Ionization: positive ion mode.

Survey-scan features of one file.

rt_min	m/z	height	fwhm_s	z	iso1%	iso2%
15.95	512.510	1.0e2	10	-	-	-
15.95	638.634	9.9e1	7	-	-	-
15.95	443.327	9.0e1	6	-	-	-
15.95	415.294	6.8e1	9	-	-	-
15.95	663.464	5.9e1	6	-	-	-
15.95	644.482	5.6e1	3	-	-	-
15.95	217.103	5.1e1	18	-	-	-
15.95	747.567	4.3e1	8	-	-	-
15.95	398.361	3.4e1	6	-	-	-
15.96	437.372	1.2e2	7	-	-	-
15.96	546.484	1.2e2	12	-	-	-
15.96	481.434	1.1e2	11	-	-	-
15.96	501.403	1.1e2	26	-	-	-
15.96	650.634	1.0e2	9	-	-	-
15.96	621.600	7.2e1	9	-	-	-
15.96	367.309	6.6e1	5	-	-	-
15.96	431.327	5.2e1	4	-	-	-
15.96	486.494	3.3e1	9	-	-	-
15.96	664.485	3.1e1	5	-	-	-
15.97	602.551	1.2e2	11	-	-	-
15.97	551.525	9.2e1	4	-	-	-
15.97	575.526	9.0e1	7	-	-	-
15.97	659.519	8.9e1	11	-	-	-
15.97	684.600	8.1e1	7	-	-	-
15.97	377.296	7.3e1	5	-	-	-
15.97	627.531	6.4e1	5	-	-	-
15.97	394.338	6.3e1	9	-	-	-
15.97	273.166	6.2e1	21	-	-	-
15.97	291.247	5.7e1	4	-	-	-
15.97	500.393	5.5e1	4	-	-	-
15.97	387.267	5.2e1	12	-	-	-
15.97	371.279	4.9e1	4	-	-	-
15.97	541.549	4.5e1	4	-	-	-
15.97	142.989	3.9e1	7	-	-	-
15.97	405.324	3.9e1	7	-	-	-
15.97	570.586	3.8e1	8	-	-	-
15.97	442.353	3.8e1	5	-	-	-
15.97	322.289	3.6e1	10	-	-	-
15.97	610.175	3.4e1	10	-	-	-
15.97	586.477	1.3e2	4	-	-	-
15.97	518.454	1.2e2	37	-	-	-
15.97	515.419	1.2e2	13	-	-	-
15.97	433.343	1.0e2	32	-	-	-
15.97	443.333	9.5e1	46	-	-	-
15.97	469.429	8.9e1	8	-	-	-
15.97	624.629	8.1e1	10	-	-	-
15.97	658.617	6.8e1	10	-	-	-
15.97	555.559	5.2e1	16	-	-	-
15.97	707.485	4.4e1	7	-	-	-
15.97	680.696	4.4e1	9	-	-	-
15.97	684.206	3.3e1	4	-	-	-
15.98	495.451	1.1e2	19	-	-	-
15.98	558.481	9.7e1	7	-	-	-
15.98	497.475	9.3e1	25	-	-	-
15.98	483.377	7.7e1	5	-	-	-
15.98	674.649	7.2e1	8	1	42	-
15.98	389.275	4.8e1	7	-	-	-
15.98	375.263	4.3e1	2	-	-	-
15.98	406.931	3.7e1	4	-	-	-
15.98	694.698	3.7e1	7	-	-	-
15.98	760.555	3.7e1	6	-	-	-
15.98	381.317	3.6e1	4	-	-	-
15.99	551.514	1.1e2	6	-	-	-
15.99	569.581	5.4e1	6	-	-	-
16.00	607.576	9.2e1	2	-	-	-
16.00	512.502	8.8e1	3	-	-	-
16.00	609.597	8.4e1	5	-	-	-
16.00	391.282	8.3e1	3	-	-	-
16.00	525.510	7.5e1	11	-	-	-
16.00	657.554	6.6e1	6	-	-	-
16.00	367.299	5.5e1	9	-	-	-
16.00	630.478	5.4e1	8	-	-	-
16.00	672.635	4.9e1	11	-	-	-
16.00	352.297	4.8e1	8	-	-	-
16.00	102.092	4.2e1	5	-	-	-
16.01	601.500	1.3e2	6	-	-	-
16.01	622.617	1.1e2	8	1	51	-
16.01	636.622	9.5e1	11	-	-	-
16.01	746.562	8.3e1	24	-	-	-
16.01	354.286	5.9e1	31	-	-	-
16.01	661.482	4.6e1	4	-	-	-
16.02	532.464	1.3e2	8	-	-	-
16.02	567.543	9.4e1	9	-	-	-
16.02	676.660	8.8e1	5	1	50	-
16.02	450.386	8.4e1	16	-	-	-
16.02	637.634	6.0e1	5	-	-	-
16.02	680.689	4.8e1	11	-	-	-
16.02	728.582	4.6e1	5	-	-	-
16.02	791.608	3.7e1	4	-	-	-
16.02	384.347	3.2e1	4	-	-	-
16.02	615.490	1.3e2	6	-	-	-
16.02	485.372	1.3e2	8	-	-	-
16.02	438.378	1.2e2	10	-	-	-
16.02	366.307	8.7e1	4	-	-	-
16.02	638.647	8.6e1	11	-	-	-
16.02	380.327	7.0e1	4	-	-	-
16.02	419.325	6.3e1	3	-	-	-
16.02	413.369	4.2e1	4	-	-	-
16.02	368.301	4.0e1	6	-	-	-
16.02	413.277	3.8e1	6	-	-	-
